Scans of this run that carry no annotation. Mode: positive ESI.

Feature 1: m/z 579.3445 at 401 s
short, below 5%: 111.071 190.120 210.116. medium, 5-25%: 131.069 134.089 144.076 146.093 166.090 168.106 188.103 232.129 243.152 265.164 309.191 579.337. tall, above 25% of base peak: 102.066 124.080 133.085 155.098 177.112 199.125 221.138.

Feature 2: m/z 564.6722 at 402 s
short, below 5%: 123.059 134.088 144.076 287.180. medium, 5-25%: 111.072 117.090 131.069 146.093 168.106 175.097 190.118 243.151 265.164 282.109 309.192. tall, above 25% of base peak: 102.066 124.080 133.085 155.098 177.112 199.125 221.138.

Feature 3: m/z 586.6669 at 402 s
medium, 5-25%: 134.089 146.093 168.107 199.125 243.151 254.141 265.165 276.154 301.843 585.004. tall, above 25% of base peak: 102.067 124.080 133.085 144.076 155.099 166.091 177.112 188.103 210.116 221.138 232.130 586.660.

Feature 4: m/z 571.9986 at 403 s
medium, 5-25%: 131.071 144.076 146.093 157.064 168.106 188.103 190.119 210.116 232.131 243.153 254.143 265.163 309.162 553.183. tall, above 25% of base peak: 102.066 124.080 133.085 155.098 166.090 177.112 199.125 221.139.

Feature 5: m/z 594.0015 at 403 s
short, below 5%: 111.071 134.089 232.128 287.178. medium, 5-25%: 131.070 144.076 146.093 166.090 168.107 188.103 190.120 210.116 243.151 265.164 309.190. tall, above 25% of base peak: 102.066 124.080 133.085 155.099 177.112 199.125 221.138.

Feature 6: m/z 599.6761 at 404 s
medium, 5-25%: 102.066 117.090 134.089 146.093 168.107 199.125 232.129 243.149 254.142 265.165 276.156 287.168 599.684. tall, above 25% of base peak: 124.080 133.085 144.077 155.098 166.090 177.112 188.103 210.116 221.138.

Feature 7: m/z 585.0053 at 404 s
medium, 5-25%: 111.072 117.090 124.079 145.073 155.099 168.107 210.116 232.127 243.152 254.142 265.164 316.854 326.156. tall, above 25% of base peak: 102.066 133.085 144.077 146.093 166.089 177.112 188.103 199.125 221.137.

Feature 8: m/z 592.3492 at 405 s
short, below 5%: 178.115 188.104. medium, 5-25%: 117.091 131.070 134.088 166.089 168.106 175.096 190.120 243.152 265.165 287.177 309.192 326.158. tall, above 25% of base peak: 102.066 124.080 133.085 146.093 155.098 177.112 199.125 221.139.

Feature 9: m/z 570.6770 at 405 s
medium, 5-25%: 145.073 155.088 157.065 159.044 160.043 166.092 183.081 250.141 309.108 372.147. tall, above 25% of base peak: 102.066 117.067 130.049 133.086 144.075 146.094 147.080 164.037 177.112 215.106 287.124 553.186.

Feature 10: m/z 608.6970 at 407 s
short, below 5%: 111.072 144.076 166.089 190.118 287.177. medium, 5-25%: 117.091 131.069 134.088 146.093 168.107 175.097 188.103 243.152 265.165 309.191. tall, above 25% of base peak: 102.066 124.080 133.085 155.099 177.112 199.125 221.138.

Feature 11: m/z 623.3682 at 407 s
short, below 5%: 144.076 232.130. medium, 5-25%: 117.090 131.070 146.093 166.090 168.107 175.096 188.103 190.120 210.115 243.152 265.164 287.178 309.190. tall, above 25% of base peak: 102.066 124.080 133.085 155.099 177.112 199.125 221.138.

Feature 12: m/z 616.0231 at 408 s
medium, 5-25%: 103.038 117.089 144.076 146.094 155.098 168.106 190.120 232.128 243.150 254.143 265.164 309.192 616.015. tall, above 25% of base peak: 102.066 124.079 133.085 166.089 177.113 188.103 199.125 210.116 221.138.

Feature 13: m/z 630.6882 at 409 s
medium, 5-25%: 102.066 146.093 155.098 168.108 199.126 243.151 254.143 265.166 276.154 287.175 309.189 629.034. tall, above 25% of base peak: 124.080 133.085 144.076 166.090 177.112 188.103 210.116 221.139 232.130 630.688.

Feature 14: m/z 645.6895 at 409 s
medium, 5-25%: 102.066 131.070 146.093 155.099 168.106 210.116 232.129 243.149 254.142 265.164 276.156 643.707 644.044. tall, above 25% of base peak: 124.080 133.085 144.076 166.090 177.112 188.103 199.125 221.138 645.698.

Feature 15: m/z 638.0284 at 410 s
medium, 5-25%: 117.091 131.070 134.088 144.076 146.093 166.090 168.108 175.097 188.103 232.129 243.152 265.164 287.179 309.190 353.218. tall, above 25% of base peak: 102.066 124.080 133.085 155.098 177.112 199.125 221.139.

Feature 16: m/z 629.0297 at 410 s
medium, 5-25%: 123.060 131.069 144.076 145.073 155.098 166.090 199.125 210.116 232.130 243.147 265.164 276.156 359.086 608.224 626.233. tall, above 25% of base peak: 102.067 124.080 133.085 146.093 177.112 188.103 221.137.

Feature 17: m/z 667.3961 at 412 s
medium, 5-25%: 117.090 134.089 144.077 146.093 166.090 168.107 175.096 188.104 210.116 232.129 243.152 265.165 287.177 309.190 667.387. tall, above 25% of base peak: 102.066 124.080 133.085 155.098 177.112 199.125 221.138.

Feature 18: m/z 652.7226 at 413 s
medium, 5-25%: 117.089 131.070 146.094 167.088 168.107 175.096 178.115 188.103 190.121 210.117 265.165 287.178 309.194 392.255. tall, above 25% of base peak: 102.066 124.080 133.085 155.098 177.112 199.126 221.139 243.151.

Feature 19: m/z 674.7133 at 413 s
medium, 5-25%: 102.066 117.090 124.079 131.068 146.093 155.099 168.107 199.125 232.130 243.150 254.141 261.160 265.167 392.254. tall, above 25% of base peak: 133.085 144.076 166.091 177.112 188.103 210.117 221.139 674.712.

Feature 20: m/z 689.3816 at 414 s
medium, 5-25%: 102.066 117.090 124.080 146.093 155.098 168.106 199.126 232.130 243.151 254.144 265.166 276.155 298.169 687.732. tall, above 25% of base peak: 133.085 144.076 166.090 177.112 188.104 210.116 221.138 689.387.

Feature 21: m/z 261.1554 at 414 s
medium, 5-25%: 95.059 103.053 120.097 134.956 145.065 155.087 157.065 158.067 173.059 183.091 220.085. tall, above 25% of base peak: 101.949 111.044 112.044 115.053 117.069 120.078 129.067 155.061 192.092 197.098 241.121.

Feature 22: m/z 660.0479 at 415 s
medium, 5-25%: 102.066 123.059 146.094 166.091 168.106 175.093 188.103 190.121 210.117 221.139 232.129 243.153 265.166 287.173 392.253 449.184 607.397 660.042. tall, above 25% of base peak: 124.080 133.085 155.099 177.112.

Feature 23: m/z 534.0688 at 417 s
short, below 5%: 111.072 131.069 175.096. medium, 5-25%: 117.090 134.089 144.076 166.090 168.107 188.103 190.120 210.117 243.151 265.165 309.191. tall, above 25% of base peak: 102.066 124.080 133.085 146.093 155.098 177.112 199.125 221.138.

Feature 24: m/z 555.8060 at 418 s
medium, 5-25%: 117.090 131.070 168.107 188.103 190.120 199.126 210.116 232.130 243.152 254.142 265.164 287.128. tall, above 25% of base peak: 102.066 124.080 133.085 144.076 146.093 155.099 166.090 177.113 221.139 555.808.

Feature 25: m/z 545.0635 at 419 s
short, below 5%: 111.071 117.090 232.129. medium, 5-25%: 131.070 134.089 144.076 166.090 168.107 188.103 190.119 210.116 243.151 265.165 309.190. tall, above 25% of base peak: 102.066 124.080 133.085 146.093 155.099 177.112 199.125 221.139.

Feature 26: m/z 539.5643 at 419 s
short, below 5%: 276.157. medium, 5-25%: 111.071 117.090 131.069 144.077 166.090 168.107 188.104 190.120 210.117 232.129 243.152 254.143 265.165. tall, above 25% of base peak: 102.066 124.080 133.085 146.093 155.099 177.112 199.125 221.139.

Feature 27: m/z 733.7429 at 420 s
medium, 5-25%: 117.090 124.079 134.088 146.093 155.098 168.107 199.126 232.129 243.151 265.164 276.154 731.758. tall, above 25% of base peak: 102.066 133.085 144.076 166.090 177.112 188.103 210.117 221.138 254.143 733.745.

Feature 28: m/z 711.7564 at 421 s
medium, 5-25%: 102.067 117.090 131.072 144.075 145.072 146.093 166.090 168.105 190.121 243.150 265.165 287.186 309.193 331.201 371.225 709.391. tall, above 25% of base peak: 124.079 133.086 155.100 177.111 199.124 221.139.

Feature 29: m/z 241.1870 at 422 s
medium, 5-25%: 103.054 115.054 118.081 121.102 123.005 123.027 128.016 129.069 130.062 135.026 136.031 137.040 149.034 150.031 162.972. tall, above 25% of base peak: 97.009 98.060 105.033 105.068 117.070 120.079 154.072.

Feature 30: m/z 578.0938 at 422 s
short, below 5%: 175.096 178.116 254.142. medium, 5-25%: 117.090 144.076 166.090 168.107 188.103 190.120 210.117 232.129 243.151 265.165 309.191. tall, above 25% of base peak: 102.066 124.080 133.085 146.093 155.099 177.112 199.125 221.138.

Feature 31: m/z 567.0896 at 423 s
short, below 5%: 111.072 134.088 175.096. medium, 5-25%: 117.090 131.069 144.077 166.089 168.107 188.103 190.120 210.116 243.152 265.165 309.191. tall, above 25% of base peak: 102.066 124.080 133.085 146.093 155.099 177.112 199.126 221.139.

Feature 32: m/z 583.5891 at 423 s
short, below 5%: 131.070. medium, 5-25%: 117.090 168.107 188.103 190.121 199.125 210.116 232.129 243.151 254.142 265.164 276.155 309.191. tall, above 25% of base peak: 102.066 124.080 133.085 144.076 146.093 155.099 166.090 177.112 221.139.

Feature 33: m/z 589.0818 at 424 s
medium, 5-25%: 117.090 134.089 144.077 166.090 168.107 188.104 190.120 210.117 232.129 243.152 254.143 265.165 309.190 589.080. tall, above 25% of base peak: 102.066 124.080 133.085 146.093 155.099 177.112 199.125 221.138.

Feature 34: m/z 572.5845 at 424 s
medium, 5-25%: 131.069 134.088 144.077 166.091 168.108 188.104 190.120 210.117 212.133 232.129 243.151 254.143 265.165 309.193. tall, above 25% of base peak: 102.067 124.080 133.085 146.092 155.099 177.112 199.126 221.139.

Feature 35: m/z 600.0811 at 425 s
medium, 5-25%: 117.090 134.089 144.076 166.090 168.107 188.103 190.120 199.125 210.116 232.130 243.151 254.142 265.164 309.191 600.085. tall, above 25% of base peak: 102.066 124.080 133.085 146.093 155.099 177.112 221.138.

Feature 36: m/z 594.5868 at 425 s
medium, 5-25%: 117.090 131.069 144.076 168.107 188.103 190.120 199.126 210.116 232.130 243.152 254.142 265.164 276.155 287.169. tall, above 25% of base peak: 102.066 124.080 133.085 146.093 155.098 166.090 177.112 221.138.

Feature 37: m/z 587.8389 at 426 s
short, below 5%: 166.090 210.116 212.132. medium, 5-25%: 117.090 131.069 134.089 144.077 168.107 178.115 188.103 190.120 243.151 265.165 309.191. tall, above 25% of base peak: 102.066 124.080 133.085 146.093 155.098 177.112 199.126 221.138.

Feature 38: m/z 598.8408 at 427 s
short, below 5%: 131.070 175.096 210.117. medium, 5-25%: 117.091 134.089 144.076 166.089 168.106 178.116 188.103 190.120 243.152 265.165 309.191. tall, above 25% of base peak: 102.066 124.080 133.085 146.093 155.099 177.112 199.125 221.138.

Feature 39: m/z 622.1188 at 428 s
medium, 5-25%: 117.090 131.069 134.088 144.076 166.090 168.107 188.103 190.120 199.125 210.116 232.129 243.152 254.143 265.164 309.190. tall, above 25% of base peak: 102.066 124.080 133.085 146.093 155.098 177.112 221.138.

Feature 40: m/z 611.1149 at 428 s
short, below 5%: 254.143. medium, 5-25%: 117.090 131.070 144.076 166.091 168.107 175.097 188.104 190.120 210.116 212.133 243.152 265.165 309.191. tall, above 25% of base peak: 102.066 124.080 133.085 146.093 155.099 177.112 199.125 221.138.

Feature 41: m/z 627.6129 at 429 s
medium, 5-25%: 117.090 131.070 168.107 190.120 210.116 232.129 243.151 254.143 265.165 276.155 309.192. tall, above 25% of base peak: 102.066 124.080 133.085 144.076 146.093 155.099 166.090 177.112 188.103 199.125 221.139.

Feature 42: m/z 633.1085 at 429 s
medium, 5-25%: 117.090 131.070 134.089 144.077 166.090 168.107 188.104 190.120 210.117 243.152 254.142 265.165 309.190 633.104. tall, above 25% of base peak: 102.066 124.080 133.085 146.093 155.099 177.112 199.125 221.138.

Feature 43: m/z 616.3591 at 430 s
medium, 5-25%: 117.090 144.076 166.089 168.106 178.115 188.103 190.120 199.126 210.117 219.123 232.131 243.150 254.143 265.165 309.192. tall, above 25% of base peak: 102.067 124.080 133.085 146.093 155.098 177.112 221.138.

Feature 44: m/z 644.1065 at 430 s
medium, 5-25%: 117.090 134.088 144.076 166.090 168.107 188.104 190.120 210.117 232.130 243.151 254.143 265.165 309.191 644.110. tall, above 25% of base peak: 102.066 124.080 133.085 146.093 155.099 177.112 199.126 221.138.

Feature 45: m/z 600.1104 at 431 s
medium, 5-25%: 117.090 134.090 144.076 166.090 188.105 190.120 210.116 243.152 254.144 265.164 276.154 279.838 296.078. tall, above 25% of base peak: 102.066 124.079 133.085 146.093 155.098 168.108 177.112 199.124 221.138.

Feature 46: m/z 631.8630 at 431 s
medium, 5-25%: 117.090 131.071 134.088 144.077 166.090 168.107 175.097 188.103 190.120 243.151 254.141 265.165 279.840 309.191. tall, above 25% of base peak: 102.066 124.080 133.085 146.093 155.098 177.112 199.125 221.139.

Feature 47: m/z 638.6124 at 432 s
medium, 5-25%: 117.090 144.076 166.090 168.107 188.104 190.119 210.116 212.133 232.130 243.152 254.142 265.164 276.156 309.190. tall, above 25% of base peak: 102.066 124.080 133.085 146.093 155.098 177.113 199.125 221.139.

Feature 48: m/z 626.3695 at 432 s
medium, 5-25%: 117.090 144.076 168.107 178.116 188.103 190.119 210.118 232.127 243.152 254.143 265.164 276.155 309.190. tall, above 25% of base peak: 102.066 124.080 133.085 146.094 155.099 166.091 177.112 199.126 221.138.

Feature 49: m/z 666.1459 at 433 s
medium, 5-25%: 117.090 131.069 144.077 166.091 168.107 175.097 188.103 190.120 210.116 232.130 243.152 254.143 265.165 309.191. tall, above 25% of base peak: 102.066 124.080 133.085 146.093 155.099 177.112 199.125 221.138.

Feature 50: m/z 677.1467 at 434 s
medium, 5-25%: 117.090 131.069 144.076 166.090 168.107 175.096 188.103 190.121 199.125 210.116 232.130 243.151 254.141 265.165 309.189. tall, above 25% of base peak: 102.066 124.080 133.085 146.093 155.099 177.112 221.139.

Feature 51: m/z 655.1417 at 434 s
medium, 5-25%: 117.090 131.070 134.089 144.076 166.090 168.107 188.103 190.120 199.126 210.117 212.134 243.150 265.164 309.190 339.046. tall, above 25% of base peak: 102.066 124.080 133.085 146.093 155.099 177.112 221.138.

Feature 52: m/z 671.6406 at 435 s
short, below 5%: 235.793. medium, 5-25%: 117.091 144.076 166.090 168.107 175.095 188.104 190.120 199.125 210.117 232.130 243.151 254.143 265.165 309.192. tall, above 25% of base peak: 102.066 124.080 133.085 146.093 155.098 177.112 221.139.

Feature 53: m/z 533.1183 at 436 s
medium, 5-25%: 131.069 144.076 149.095 166.090 168.107 188.104 190.119 199.126 210.117 232.130 243.152 254.143 265.165 287.204 361.242. tall, above 25% of base peak: 102.066 124.080 133.085 146.093 155.099 177.112 221.139.

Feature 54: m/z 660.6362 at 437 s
medium, 5-25%: 117.089 134.088 166.090 168.106 188.103 190.119 210.116 212.134 232.128 243.151 254.144 265.166. tall, above 25% of base peak: 102.067 124.080 133.086 144.077 146.093 155.098 177.112 199.125 221.138 348.220.

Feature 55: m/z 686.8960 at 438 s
medium, 5-25%: 117.090 144.075 166.090 168.107 178.116 188.104 190.121 199.124 210.117 232.130 243.152 254.144 265.166 279.841 309.191. tall, above 25% of base peak: 102.067 124.080 133.085 146.093 155.098 177.113 221.138.

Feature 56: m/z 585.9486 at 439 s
medium, 5-25%: 117.090 131.070 134.088 144.076 166.090 168.107 188.103 190.120 199.125 210.116 232.129 243.151 254.143 265.164 309.191. tall, above 25% of base peak: 102.066 124.080 133.085 146.093 155.098 177.112 221.139.

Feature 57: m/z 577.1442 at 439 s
medium, 5-25%: 117.090 131.071 134.089 144.077 166.090 168.107 188.103 190.121 210.117 232.129 243.152 254.143 265.164 309.191. tall, above 25% of base peak: 102.066 124.080 133.085 146.093 155.098 177.112 199.125 221.138.

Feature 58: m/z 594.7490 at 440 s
medium, 5-25%: 117.090 131.069 144.076 166.090 168.107 175.096 188.103 190.120 199.125 210.116 232.129 243.152 254.143 265.165 309.191. tall, above 25% of base peak: 102.066 124.080 133.085 146.093 155.098 177.112 221.138.

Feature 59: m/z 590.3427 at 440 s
short, below 5%: 134.088. medium, 5-25%: 117.090 131.069 144.076 166.090 168.107 188.103 190.120 199.125 210.116 232.129 243.151 254.143 265.164 309.191. tall, above 25% of base peak: 102.066 124.080 133.085 146.093 155.098 177.112 221.138.

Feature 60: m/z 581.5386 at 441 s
medium, 5-25%: 117.090 134.089 144.076 166.090 168.107 188.104 190.120 210.116 232.018 232.129 243.151 254.143 265.164 309.191. tall, above 25% of base peak: 102.066 124.080 133.085 146.093 155.099 177.112 199.126 221.138.

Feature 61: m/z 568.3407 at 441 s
medium, 5-25%: 144.076 166.090 168.107 183.080 188.103 210.117 232.130 233.049 243.151 265.167 392.125 566.315. tall, above 25% of base peak: 102.066 124.080 133.085 146.093 155.098 177.112 199.125 215.038 221.138 391.121.

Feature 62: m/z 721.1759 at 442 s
medium, 5-25%: 131.070 134.088 144.077 146.095 166.091 188.104 199.126 212.134 232.132 243.152 265.167 373.125 425.191. tall, above 25% of base peak: 102.067 124.079 133.085 155.099 157.065 168.107 177.112 221.138 549.182.

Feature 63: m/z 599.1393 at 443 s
medium, 5-25%: 117.090 131.069 144.076 166.090 168.107 188.103 190.119 199.125 210.116 243.151 254.142 265.165 595.331 595.666 596.000. tall, above 25% of base peak: 102.066 124.080 133.085 146.093 155.098 177.112 221.138.

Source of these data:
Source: Photorhabdus or Xenorhabdus
Instrument: impact
Preparation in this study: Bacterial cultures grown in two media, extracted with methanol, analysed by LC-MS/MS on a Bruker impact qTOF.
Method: Bruker impact qTOF LC-MS/MS
Material: bacterial culture extract
Extract: methanol
Dataset: PhotoXeno Thai screen
